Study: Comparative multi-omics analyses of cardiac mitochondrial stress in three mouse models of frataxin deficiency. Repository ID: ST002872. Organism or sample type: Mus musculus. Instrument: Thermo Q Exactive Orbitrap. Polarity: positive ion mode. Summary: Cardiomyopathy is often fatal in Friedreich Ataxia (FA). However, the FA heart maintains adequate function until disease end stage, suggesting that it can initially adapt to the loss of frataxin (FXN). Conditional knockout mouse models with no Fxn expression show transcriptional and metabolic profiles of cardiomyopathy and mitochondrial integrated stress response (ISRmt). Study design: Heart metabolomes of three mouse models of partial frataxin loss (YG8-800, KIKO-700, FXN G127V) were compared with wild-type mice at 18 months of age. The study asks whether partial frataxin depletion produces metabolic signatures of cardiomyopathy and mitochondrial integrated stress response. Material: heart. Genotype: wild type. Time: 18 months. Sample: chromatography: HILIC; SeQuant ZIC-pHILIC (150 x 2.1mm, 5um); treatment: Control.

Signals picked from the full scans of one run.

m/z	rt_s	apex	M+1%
136.062	962	1.7e6	-
114.066	964	1.1e6	-
130.159	964	8.3e5	-
132.077	968	2.6e6	-
123.055	973	2.1e6	-
118.086	989	2.0e6	-
162.112	998	3.9e6	8
204.123	998	3.4e6	9
118.086	998	2.5e6	-
136.062	998	1.6e6	-
229.154	998	1.5e6	-
160.133	998	1.1e6	-
171.113	998	8.4e5	-
171.149	1004	9.1e5	-
171.149	1016	8.7e5	-
132.077	1020	6.1e6	4
171.149	1030	8.5e5	-
130.159	1030	8.1e5	-
132.077	1054	1.1e7	4
114.066	1054	3.1e6	-
162.112	1054	8.4e5	-
126.022	1054	7.6e5	-
128.953	1061	8.0e5	1
186.034	1077	5.7e5	6
227.060	1078	5.0e5	-
206.077	1082	4.3e5	3
165.051	1084	8.0e5	11
247.093	1087	7.0e5	12
124.087	1089	1.3e6	7
114.091	1092	1.3e6	-
163.133	1092	5.4e5	-
144.982	1110	8.9e5	5
186.034	1115	1.3e6	7
158.154	1115	1.1e6	10
163.133	1115	6.6e5	9
162.034	1115	6.6e5	4
171.149	1115	6.0e5	-
165.051	1121	8.5e5	5
136.062	1122	4.7e6	-
124.087	1122	3.4e6	-
